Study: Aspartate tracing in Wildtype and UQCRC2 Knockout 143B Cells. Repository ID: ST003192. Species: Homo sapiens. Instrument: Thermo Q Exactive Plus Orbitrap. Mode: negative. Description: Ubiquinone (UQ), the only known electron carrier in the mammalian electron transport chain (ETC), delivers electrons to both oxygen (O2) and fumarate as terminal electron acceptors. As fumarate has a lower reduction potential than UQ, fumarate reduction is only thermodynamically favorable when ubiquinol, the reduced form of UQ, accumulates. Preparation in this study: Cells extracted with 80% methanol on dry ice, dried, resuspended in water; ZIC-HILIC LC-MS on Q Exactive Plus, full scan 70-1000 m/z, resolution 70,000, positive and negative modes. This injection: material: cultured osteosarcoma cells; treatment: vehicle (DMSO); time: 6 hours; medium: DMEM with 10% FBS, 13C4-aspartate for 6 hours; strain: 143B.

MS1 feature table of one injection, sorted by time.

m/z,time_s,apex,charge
148.050,289,1.0e5,-
105.044,289,9.9e4,-
163.061,289,9.2e4,-
92.024,289,8.2e4,-
157.128,289,8.0e4,-
136.050,289,7.2e4,-
150.066,289,6.9e4,-
186.077,289,6.5e4,-
82.040,289,6.0e4,-
124.050,289,4.7e4,-
162.957,289,3.6e4,-
187.060,289,3.6e4,-
166.077,289,3.3e4,-
96.976,289,3.0e4,-
166.060,289,2.7e4,-
186.084,289,2.7e4,-
80.964,291,1.6e5,-
114.935,291,5.4e4,-
108.020,291,5.2e4,-
144.073,291,3.8e4,-
105.033,291,3.5e4,-
120.044,291,3.1e4,-
130.058,291,2.4e4,-
113.034,291,2.3e4,-
157.115,292,8.3e4,-
385.070,292,5.3e4,-
238.001,292,3.5e4,-
180.991,292,2.5e4,-
238.127,292,7.7e4,-
351.132,293,1.9e5,-
204.063,293,1.0e5,-
139.006,293,8.1e4,-
125.899,293,5.5e4,-
165.068,293,4.2e4,-
195.138,293,4.0e4,-
391.125,293,2.6e4,-
249.049,294,8.7e4,1
146.045,295,2.1e5,-
216.087,295,2.1e5,1
130.050,295,2.0e5,-
144.029,295,1.2e5,-
375.159,295,1.2e5,-
157.115,295,7.6e4,-
353.115,295,7.0e4,-
192.102,295,5.0e4,-
369.130,295,3.1e4,1
183.065,295,2.9e4,-
115.002,295,2.8e4,-
102.063,295,2.3e4,-
338.036,296,6.2e4,-
119.034,296,4.4e4,-
352.135,296,3.8e4,-
344.146,296,2.7e4,-
214.189,296,2.7e4,-
222.061,296,2.5e4,-
197.081,296,2.4e4,-
116.927,298,2.0e5,-
82.953,298,1.5e5,-
84.950,298,6.0e4,-
152.070,298,2.9e4,-
195.102,298,2.6e4,-
125.899,299,4.7e4,-
163.039,299,4.4e4,-
127.014,299,4.0e4,-
165.055,299,3.8e4,-
201.149,299,2.7e4,-
91.029,301,9.3e4,-
120.055,301,7.8e4,-
148.050,301,7.4e4,-
144.065,301,5.6e4,-
343.072,301,5.2e4,1
172.060,301,5.1e4,-
99.019,301,3.9e4,-
93.000,301,3.5e4,-
198.113,301,2.9e4,-
201.076,301,2.8e4,-
127.896,301,2.8e4,-
179.070,301,2.7e4,-
84.989,301,2.5e4,-
167.053,301,2.5e4,-
114.935,302,4.5e4,-
288.120,302,4.3e4,1
108.020,304,4.8e4,-
177.091,304,2.8e4,-
142.094,304,2.5e4,-
116.933,304,2.3e4,-
129.037,305,3.8e4,-
72.008,306,3.1e4,-
139.039,306,2.9e4,-
114.934,308,3.6e4,-
312.011,308,3.3e4,-
99.924,308,3.0e4,-
164.107,308,2.3e4,-
98.023,309,2.0e5,-
206.046,309,1.1e5,-
355.097,309,6.5e4,-
108.020,309,4.2e4,-
162.959,309,3.4e4,-
199.072,309,2.8e4,-
157.115,311,7.7e4,-
125.899,311,4.4e4,-
328.045,311,2.6e4,-
198.149,311,2.4e4,-
172.097,311,2.4e4,-
117.927,312,3.5e4,-
105.018,312,2.5e4,-
272.018,312,2.5e4,-
93.030,314,3.2e4,-
204.912,314,2.8e4,-
215.092,314,2.5e4,-
169.133,314,2.3e4,-
236.870,314,2.7e4,-
98.023,315,1.9e5,-
139.006,315,8.0e4,-
240.870,315,6.4e4,-
238.869,315,4.4e4,-
237.871,315,3.9e4,-
100.039,315,3.5e4,-
156.110,315,2.3e4,-
116.034,317,8.1e4,-
125.899,317,5.3e4,-
198.953,317,2.4e4,-
222.043,318,6.1e4,-
130.081,318,5.6e4,-
114.935,318,4.7e4,-
377.142,318,8.0e4,-
83.024,319,1.6e5,-
194.905,319,1.5e5,-
92.024,319,7.1e4,-
199.037,319,6.2e4,-
201.087,319,4.9e4,-
164.107,319,3.3e4,-
126.018,319,2.8e4,-
141.018,319,2.7e4,-
89.019,319,2.7e4,-
204.017,319,2.7e4,-
255.100,319,2.5e4,-
317.101,320,7.1e4,-
154.946,321,1.1e5,-
132.866,321,4.9e4,-
226.108,321,3.9e4,-
319.130,321,3.2e4,-
93.000,321,2.8e4,-
102.063,321,2.8e4,-
186.084,321,2.7e4,-
115.919,321,2.5e4,-
381.203,321,2.4e4,-
328.155,321,2.3e4,-
283.164,321,1.7e5,-
341.175,321,1.4e5,-
101.023,322,2.0e5,-
215.064,322,7.0e4,-
125.899,322,4.7e4,-
258.109,322,3.9e4,-
120.044,322,3.4e4,-
100.932,322,3.0e4,-
239.871,322,2.8e4,-
77.968,322,2.7e4,-
107.933,322,2.5e4,-
143.914,322,2.4e4,-
157.129,324,8.1e4,-
114.935,324,5.3e4,-
226.083,324,4.2e4,-
284.167,324,3.2e4,-
304.052,324,3.8e4,-
386.182,324,2.3e4,1
123.901,325,1.7e5,-
139.006,325,8.7e4,-
187.041,325,8.3e4,-
188.077,325,5.7e4,-
131.083,325,5.0e4,-
157.131,325,3.6e4,-
319.097,325,3.5e4,-
270.975,325,3.2e4,-
310.129,325,3.1e4,-
99.019,325,2.5e4,-
322.174,326,2.4e4,1
146.045,327,1.3e5,-
130.040,327,8.5e4,-
148.050,327,7.8e4,-
118.040,327,6.8e4,-
130.081,327,6.8e4,-
121.051,327,6.7e4,-
133.051,327,5.9e4,-
105.044,327,4.9e4,-
132.090,327,4.6e4,-
150.066,327,4.3e4,-
124.050,327,3.3e4,-
381.155,327,3.3e4,-
181.122,327,2.4e4,-
288.986,327,2.3e4,-
121.039,328,2.1e5,-
172.957,328,1.7e5,-
130.094,328,1.5e5,-
157.115,328,7.3e4,-
229.082,328,5.8e4,-
108.020,328,3.7e4,-
258.920,328,3.2e4,-
330.130,328,3.1e4,-
127.896,328,2.6e4,-
172.097,328,2.6e4,-
80.964,330,1.4e5,-
107.049,330,1.4e5,-
125.899,330,5.5e4,-
234.872,330,4.6e4,-
170.100,330,4.0e4,-
107.933,330,3.2e4,-
133.086,330,3.2e4,-
228.070,330,3.0e4,-
140.034,330,2.7e4,-
113.096,330,2.6e4,-
144.065,331,4.3e4,-
99.924,331,2.6e4,-
179.070,331,2.3e4,-
235.039,332,7.9e4,1
170.081,332,3.4e4,-
187.107,332,2.5e4,-
79.956,334,3.2e4,-
197.081,334,3.0e4,-
163.075,334,2.9e4,-
72.008,334,2.9e4,-
186.157,334,2.8e4,-
157.116,335,8.1e4,-
125.898,335,5.3e4,-
150.001,335,4.2e4,-
184.097,335,4.0e4,-
281.111,335,3.6e4,-
152.001,335,3.5e4,-
152.070,335,2.9e4,-
183.065,335,2.9e4,-
139.039,335,2.7e4,-
157.186,335,2.4e4,-
83.024,337,1.6e5,-
145.050,337,1.6e5,-
91.029,337,1.2e5,-
120.055,337,1.1e5,-
118.040,337,9.8e4,-
123.055,337,8.3e4,-
92.024,337,8.2e4,-
121.051,337,7.9e4,-
133.051,337,7.4e4,-
150.066,337,7.0e4,-
189.077,337,5.3e4,-
82.040,337,5.3e4,-
81.044,337,5.1e4,-
95.024,337,5.0e4,-
124.050,337,4.3e4,-
99.019,337,4.1e4,-
166.061,337,3.6e4,-
113.034,337,3.5e4,-
184.061,337,3.3e4,-
173.045,337,2.9e4,-
130.081,338,5.6e4,-
128.028,338,4.0e4,-
159.029,338,3.1e4,-
199.071,340,4.9e4,-
239.064,340,3.1e4,-
173.092,340,2.7e4,-
315.049,341,6.4e4,-
186.157,341,2.7e4,-
128.028,343,7.5e4,-
157.116,343,7.4e4,-
125.899,343,5.8e4,-
165.990,343,5.0e4,-
128.048,343,2.4e4,-
368.107,343,3.7e4,-
322.069,343,3.3e4,-
190.009,344,6.3e4,-
209.948,344,5.8e4,-
114.935,344,5.4e4,-
302.060,344,3.6e4,-
127.986,344,3.3e4,-
448.179,344,3.1e4,-
152.034,344,2.6e4,-
127.896,344,2.4e4,-
317.078,344,8.2e4,1
388.116,344,2.9e4,1
157.128,345,7.1e4,-
88.003,345,3.5e4,-
317.044,345,3.3e4,-
280.078,345,3.2e4,-
115.002,345,3.0e4,-
115.919,345,2.7e4,-
111.080,345,2.3e4,-
84.989,345,2.3e4,-
186.084,347,3.7e4,-
109.028,347,3.3e4,-
237.134,347,2.9e4,-
279.047,347,2.8e4,-
186.121,347,2.4e4,-
201.149,347,2.4e4,-
247.093,347,2.5e4,-
227.960,348,1.1e5,-
129.031,348,8.3e4,-
295.033,348,5.2e4,1
148.050,348,5.0e4,-
301.041,348,4.2e4,-
108.020,348,4.0e4,-
267.073,348,3.9e4,-
211.169,348,3.4e4,-
161.912,348,3.1e4,-
139.050,348,3.1e4,-
183.065,348,2.6e4,-
176.055,350,1.2e5,-
157.128,350,7.5e4,-
168.014,350,5.6e4,-
430.084,350,3.8e4,1
138.055,350,3.1e4,-
214.015,350,3.0e4,-
191.107,350,2.7e4,-
156.110,350,2.7e4,-
124.050,350,2.5e4,-
140.034,350,2.4e4,-
145.013,351,6.4e4,-
247.994,351,4.7e4,-
128.044,351,3.4e4,-
228.986,351,2.5e4,-
490.148,351,2.4e4,-
184.061,351,2.3e4,-
333.006,352,5.3e4,-
108.020,353,4.9e4,-
170.117,353,4.7e4,-
152.070,353,4.6e4,-
99.007,353,4.1e4,-
128.019,353,4.1e4,-
128.081,353,3.6e4,-
144.073,353,3.5e4,-
335.001,353,3.5e4,-
84.989,353,2.4e4,-
130.094,354,1.7e5,-
273.076,354,1.2e5,-
157.115,354,7.5e4,-
114.935,354,5.1e4,-
127.014,354,4.0e4,-
141.018,354,3.3e4,-
150.055,354,3.1e4,-
120.044,354,2.7e4,-
174.946,354,2.6e4,-
201.076,354,2.3e4,-
354.107,354,1.1e5,1
111.019,356,1.2e5,-
128.039,356,8.7e4,-
100.039,356,7.4e4,-
302.000,356,5.5e4,-
125.899,356,5.4e4,-
153.054,356,3.6e4,-
177.091,356,3.2e4,-
133.086,356,2.9e4,-
565.195,356,3.0e4,1
218.103,357,2.0e5,-
130.050,357,1.1e5,-
116.049,357,9.3e4,-
174.040,357,7.4e4,-
155.009,357,6.3e4,-
233.021,357,4.8e4,-
162.957,357,3.7e4,-
142.065,357,3.4e4,-
111.080,357,3.0e4,-
97.064,357,2.8e4,-
113.034,357,2.7e4,-
370.081,357,2.6e4,-
299.068,358,5.3e4,-
288.060,358,4.6e4,-
119.034,358,3.8e4,-
185.056,358,2.8e4,-
244.093,359,3.8e4,-
414.170,360,1.5e5,-
157.128,360,8.6e4,-
392.126,360,5.6e4,1
134.035,360,4.0e4,-
145.061,360,3.1e4,-
127.050,360,2.9e4,-
122.035,360,2.9e4,-
253.050,360,2.6e4,-
179.070,360,2.6e4,-
156.110,360,2.6e4,-
109.064,360,2.3e4,-
429.154,360,4.3e4,1
225.064,361,1.8e5,1
74.023,361,1.7e5,-
241.038,361,5.2e4,-
121.051,361,4.6e4,-
105.018,361,3.9e4,-
265.057,361,3.7e4,1
297.070,361,3.6e4,1
165.091,361,2.6e4,-
116.933,361,2.5e4,-
359.131,361,2.4e4,-
105.044,363,4.3e4,-
126.055,363,3.6e4,-
415.173,363,3.1e4,-
99.080,363,2.6e4,-
144.055,363,2.4e4,-
198.953,363,2.4e4,-
201.076,363,2.4e4,-
114.935,366,5.2e4,-
126.018,366,5.0e4,-
127.896,366,2.4e4,-
145.050,367,1.8e5,-
91.029,367,9.8e4,-
